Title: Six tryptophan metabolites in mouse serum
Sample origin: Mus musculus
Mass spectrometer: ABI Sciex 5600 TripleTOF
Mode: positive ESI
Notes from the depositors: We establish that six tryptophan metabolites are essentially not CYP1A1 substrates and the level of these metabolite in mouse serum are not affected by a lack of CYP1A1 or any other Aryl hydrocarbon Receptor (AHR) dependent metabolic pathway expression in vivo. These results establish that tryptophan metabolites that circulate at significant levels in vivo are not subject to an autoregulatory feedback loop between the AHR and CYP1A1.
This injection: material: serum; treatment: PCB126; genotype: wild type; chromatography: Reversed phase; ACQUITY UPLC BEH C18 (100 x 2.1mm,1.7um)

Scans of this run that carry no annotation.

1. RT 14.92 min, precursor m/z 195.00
# Ion m/z | Height (%)
77.0395 | 20
81.0659 | 17
91.0554 | 17
93.0325 | 21
93.0652 | 12
95.0479 | 100
95.0857 | 10
121.0264 | 35
133.0923 | 21
136.0412 | 15
149.0539 | 9
149.0636 | 19
163.0742 | 23
167.0710 | 90

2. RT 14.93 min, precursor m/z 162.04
# Ion m/z | Height (%)
57.9347 | 3
58.9393 | 7
70.0623 | 18
70.0746 | 5
72.0463 | 19
73.0266 | 100
99.9722 | 6
116.0704 | 88
144.0639 | 20
146.0913 | 12

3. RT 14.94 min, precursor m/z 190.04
# Ion m/z | Height (%)
131.8998 | 100

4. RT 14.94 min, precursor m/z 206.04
# Ion m/z | Height (%)
124.0910 | 88
160.0923 | 100

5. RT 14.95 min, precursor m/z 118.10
# Ion m/z | Height (%)
55.9333 | 12
57.8924 | 8
58.0643 | 100
59.0722 | 24
59.9285 | 13
61.9276 | 7
72.9367 | 8
76.9325 | 31

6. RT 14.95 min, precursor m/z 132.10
# Ion m/z | Height (%)
61.9270 | 4
62.9281 | 100
73.0266 | 8
89.9391 | 7
90.9023 | 20
102.9551 | 2
103.9553 | 27

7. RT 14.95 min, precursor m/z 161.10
# Ion m/z | Height (%)
65.0398 | 19
91.0513 | 72
105.0655 | 36
114.9571 | 37
118.0406 | 13
133.0647 | 100
146.0858 | 42

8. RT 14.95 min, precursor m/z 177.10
# Ion m/z | Height (%)
59.9283 | 8
65.0409 | 5
72.9355 | 8
94.8988 | 100
100.9534 | 18
101.0560 | 14
121.0275 | 27
121.0946 | 10
126.9620 | 14
131.0800 | 3
135.9260 | 90
149.0169 | 26
149.0592 | 4
161.0950 | 15

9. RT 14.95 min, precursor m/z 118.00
# Ion m/z | Height (%)
58.0647 | 100
59.0720 | 35
59.9301 | 7
61.9254 | 5
71.9289 | 4
72.9366 | 12
76.9294 | 14
99.9623 | 5

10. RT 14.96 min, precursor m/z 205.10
# Ion m/z | Height (%)
79.0516 | 7
107.0828 | 6
121.0352 | 4
123.0804 | 100
131.0808 | 9
149.0307 | 5
160.9848 | 7

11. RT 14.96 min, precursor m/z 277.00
# Ion m/z | Height (%)
55.0556 | 10
57.0725 | 5
67.0524 | 16
87.0454 | 18
115.0714 | 28
122.9114 | 22
173.0466 | 26
199.1512 | 37
209.9343 | 19
217.1982 | 29
231.0911 | 100
240.1058 | 31
256.0314 | 86

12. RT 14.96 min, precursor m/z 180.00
# Ion m/z | Height (%)
73.0280 | 100
108.0817 | 12
120.0844 | 12

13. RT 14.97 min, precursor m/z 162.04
# Ion m/z | Height (%)
57.9345 | 3
70.0630 | 22
72.0486 | 12
73.0289 | 100
116.0695 | 59
127.9762 | 2
144.0640 | 21
146.0972 | 27

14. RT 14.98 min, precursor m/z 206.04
# Ion m/z | Height (%)
73.0261 | 100

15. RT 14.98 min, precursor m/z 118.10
# Ion m/z | Height (%)
58.0642 | 100
59.0727 | 35
59.9306 | 19
61.9267 | 6
72.9350 | 7
76.9319 | 14
98.9577 | 6

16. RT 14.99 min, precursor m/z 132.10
# Ion m/z | Height (%)
61.9240 | 17
62.9282 | 100
73.0263 | 12
90.9039 | 22
102.9556 | 28
103.9544 | 25
103.9657 | 6

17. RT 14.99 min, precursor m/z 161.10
# Ion m/z | Height (%)
57.9351 | 44
77.0363 | 42
79.0533 | 9
104.0506 | 29
105.0732 | 20
133.0621 | 11
146.0853 | 70
161.1038 | 100

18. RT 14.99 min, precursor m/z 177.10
# Ion m/z | Height (%)
57.9335 | 11
59.9300 | 13
65.0378 | 6
77.0354 | 6
91.0557 | 16
94.8967 | 60
100.9538 | 7
105.0674 | 9
107.0838 | 9
121.1003 | 23
135.0847 | 11
135.9262 | 100
141.0007 | 8
149.0220 | 46

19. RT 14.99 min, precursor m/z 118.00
# Ion m/z | Height (%)
55.9323 | 2
56.9428 | 5
58.0643 | 100
59.0726 | 28
59.9296 | 6
61.9292 | 19
71.9286 | 8
72.9364 | 21
76.9341 | 21
98.9641 | 10

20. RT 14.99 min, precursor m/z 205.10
# Ion m/z | Height (%)
67.0533 | 14
77.0363 | 4
79.0533 | 2
81.0664 | 2
91.0520 | 2
93.0730 | 15
121.0941 | 6
123.0791 | 100
135.1146 | 9
149.0289 | 15
159.0768 | 13

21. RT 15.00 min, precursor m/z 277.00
# Ion m/z | Height (%)
56.9673 | 69
121.0987 | 100
127.8653 | 51
147.0427 | 28
159.1133 | 29
161.1370 | 86
188.9986 | 94
191.1518 | 63
203.1762 | 32

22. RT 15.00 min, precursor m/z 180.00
# Ion m/z | Height (%)
73.0287 | 78
120.0850 | 100

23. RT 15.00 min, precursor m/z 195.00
# Ion m/z | Height (%)
51.0233 | 3
55.0260 | 7
77.0377 | 57
81.0682 | 10
89.0612 | 3
93.0363 | 24
95.0477 | 94
121.0272 | 91
135.1175 | 11
136.0477 | 11
149.0601 | 25
149.0961 | 30
167.0685 | 100
177.0893 | 3

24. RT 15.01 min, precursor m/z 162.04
# Ion m/z | Height (%)
57.9334 | 8
70.0659 | 24
73.0276 | 100
115.9635 | 13
116.0727 | 46
130.0640 | 2
133.0689 | 2
144.0637 | 5

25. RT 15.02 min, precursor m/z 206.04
# Ion m/z | Height (%)
73.0284 | 100

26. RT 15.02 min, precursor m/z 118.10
# Ion m/z | Height (%)
58.0642 | 100
59.0725 | 42
59.9312 | 7
61.9255 | 11
72.9369 | 18
76.9304 | 6
76.9355 | 10
89.9063 | 20

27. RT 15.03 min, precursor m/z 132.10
# Ion m/z | Height (%)
62.9274 | 100
90.9006 | 38
103.9609 | 32

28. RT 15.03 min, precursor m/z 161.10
# Ion m/z | Height (%)
56.9644 | 15
77.0422 | 27
105.0655 | 31
105.0716 | 10
133.0648 | 47
133.1055 | 23
146.0863 | 100

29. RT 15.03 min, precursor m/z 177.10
# Ion m/z | Height (%)
57.9347 | 4
59.0482 | 6
59.9284 | 11
65.0392 | 13
72.9331 | 7
91.0583 | 19
93.0334 | 3
94.8969 | 69
98.9615 | 8
103.0540 | 3
135.9269 | 100
149.0154 | 17
149.0309 | 20

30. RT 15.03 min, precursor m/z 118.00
# Ion m/z | Height (%)
55.9346 | 9
57.9331 | 5
58.0637 | 100
59.0736 | 24
59.0776 | 7
59.9284 | 16
61.9325 | 12
72.9383 | 19
76.9324 | 21
89.9377 | 6
98.9650 | 4

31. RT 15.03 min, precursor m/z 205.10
# Ion m/z | Height (%)
69.0715 | 2
117.0689 | 3
123.0799 | 100
149.0266 | 3

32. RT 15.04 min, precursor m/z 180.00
# Ion m/z | Height (%)
73.0283 | 100
94.0408 | 16
121.0904 | 18

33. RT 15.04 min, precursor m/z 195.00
# Ion m/z | Height (%)
51.0235 | 8
77.0378 | 36
93.0346 | 18
93.0688 | 22
95.0486 | 51
121.0242 | 37
121.0594 | 2
123.0813 | 5
139.0368 | 3
149.0574 | 15
159.1180 | 11
163.0808 | 14
167.0711 | 100
177.1065 | 3

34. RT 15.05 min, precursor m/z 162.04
# Ion m/z | Height (%)
57.9312 | 13
70.0645 | 19
73.0280 | 100
88.0747 | 10
98.9643 | 9
99.9701 | 8
116.0735 | 51
131.0712 | 9
147.1041 | 12

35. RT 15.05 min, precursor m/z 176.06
# Ion m/z | Height (%)
134.9299 | 100

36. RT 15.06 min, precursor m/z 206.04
# Ion m/z | Height (%)
60.9368 | 40
73.0277 | 44
94.0709 | 37
124.0816 | 100
150.0294 | 16

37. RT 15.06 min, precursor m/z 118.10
# Ion m/z | Height (%)
55.9361 | 4
56.0486 | 6
57.9344 | 4
58.0641 | 100
59.0726 | 28
59.9290 | 15
61.9298 | 25
71.9288 | 5
72.9330 | 22
76.9335 | 26
89.9357 | 4

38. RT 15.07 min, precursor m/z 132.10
# Ion m/z | Height (%)
55.9369 | 7
59.0487 | 8
62.9287 | 100
63.9247 | 9
90.9020 | 39
102.9522 | 8
103.9565 | 14

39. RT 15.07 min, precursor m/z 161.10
# Ion m/z | Height (%)
55.9321 | 10
77.0334 | 8
90.0501 | 9
133.0615 | 42
146.0800 | 100

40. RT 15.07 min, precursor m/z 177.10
# Ion m/z | Height (%)
57.9373 | 10
59.9293 | 15
69.0686 | 7
77.0401 | 17
91.0527 | 37
94.8982 | 100
101.0658 | 13
115.0494 | 5
126.9663 | 22
131.0841 | 20
135.9256 | 94
135.9342 | 13
149.0244 | 47

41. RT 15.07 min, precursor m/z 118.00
# Ion m/z | Height (%)
55.9348 | 5
56.0476 | 9
58.0638 | 100
59.0719 | 42
59.9280 | 33
61.9280 | 15
71.9301 | 17
72.9343 | 13
76.9318 | 39
89.9386 | 7
100.9583 | 2

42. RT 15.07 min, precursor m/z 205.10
# Ion m/z | Height (%)
65.0366 | 7
67.0500 | 7
77.0375 | 7
123.0812 | 100
149.0242 | 51
159.1224 | 11
177.0896 | 11

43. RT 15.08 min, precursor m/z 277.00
# Ion m/z | Height (%)
69.0662 | 18
115.0067 | 34
115.0130 | 34
116.9864 | 34
163.1574 | 40
173.8642 | 42
179.1098 | 70
184.0719 | 100
199.0270 | 15
217.8646 | 47
231.1022 | 48

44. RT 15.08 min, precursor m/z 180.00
# Ion m/z | Height (%)
180.1049 | 100

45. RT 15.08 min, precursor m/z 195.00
# Ion m/z | Height (%)
65.0366 | 14
67.0562 | 9
77.0380 | 49
79.0528 | 9
95.0505 | 79
108.0531 | 11
121.0329 | 20
123.0860 | 12
133.0848 | 12
135.0402 | 15
149.0574 | 41
163.0748 | 9
167.0721 | 100
177.1713 | 14

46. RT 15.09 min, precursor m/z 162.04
# Ion m/z | Height (%)
58.9414 | 5
70.0626 | 8
70.0705 | 10
72.0440 | 4
73.0288 | 100
116.0687 | 95
131.0737 | 3
135.0907 | 4
146.1015 | 18

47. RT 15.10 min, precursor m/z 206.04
# Ion m/z | Height (%)
73.0272 | 8
123.0853 | 100
191.1367 | 26

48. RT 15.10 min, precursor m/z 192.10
# Ion m/z | Height (%)
133.0641 | 100

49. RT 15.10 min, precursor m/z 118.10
# Ion m/z | Height (%)
58.0647 | 100
59.0737 | 29
59.9283 | 12
61.9273 | 9
72.9382 | 2
76.9307 | 14

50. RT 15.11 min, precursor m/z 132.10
# Ion m/z | Height (%)
61.9297 | 5
62.9277 | 100
62.9828 | 5
90.9047 | 26
96.9380 | 8
103.9547 | 41

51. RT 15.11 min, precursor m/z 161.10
# Ion m/z | Height (%)
77.0399 | 13
79.0523 | 26
105.0670 | 30
120.0776 | 43
133.0584 | 23
146.0802 | 48
161.1024 | 100

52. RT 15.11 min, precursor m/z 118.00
# Ion m/z | Height (%)
57.9336 | 3
58.0650 | 100
58.9555 | 3
59.0717 | 30
59.9290 | 34
61.9263 | 9
72.9375 | 21
76.9312 | 26
89.9391 | 5

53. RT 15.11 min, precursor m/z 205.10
# Ion m/z | Height (%)
55.0560 | 3
57.9298 | 9
65.0363 | 6
79.0548 | 10
93.0701 | 4
95.0847 | 8
101.0579 | 18
123.0796 | 100
149.0227 | 28
149.0344 | 28
163.1495 | 10
189.1164 | 11
205.1000 | 44

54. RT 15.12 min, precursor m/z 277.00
# Ion m/z | Height (%)
56.9627 | 33
57.9325 | 22
97.0638 | 44
184.0802 | 100
195.1325 | 41

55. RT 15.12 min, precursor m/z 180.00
# Ion m/z | Height (%)
138.9628 | 100

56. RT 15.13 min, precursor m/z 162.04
# Ion m/z | Height (%)
70.0653 | 4
72.0471 | 8
73.0278 | 100
88.0779 | 9
98.9614 | 6
99.9672 | 4
103.0367 | 6
116.0713 | 65
127.9716 | 2
146.1022 | 17

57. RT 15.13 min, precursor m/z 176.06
# Ion m/z | Height (%)
120.0836 | 45
133.9307 | 48
146.0886 | 100
158.0434 | 78
160.1113 | 52

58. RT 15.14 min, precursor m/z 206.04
# Ion m/z | Height (%)
123.0812 | 100
124.0839 | 100
160.0974 | 85

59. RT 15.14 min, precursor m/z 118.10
# Ion m/z | Height (%)
55.9327 | 7
57.9342 | 4
58.0645 | 100
59.0732 | 41
59.9300 | 22
61.9274 | 15
71.9257 | 7
72.9354 | 22
72.9418 | 3
76.9324 | 17

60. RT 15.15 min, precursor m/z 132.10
# Ion m/z | Height (%)
55.9328 | 6
61.9264 | 11
62.9290 | 100
63.9249 | 2
73.9375 | 9
89.9041 | 2
90.9039 | 41
103.9526 | 4
103.9622 | 15
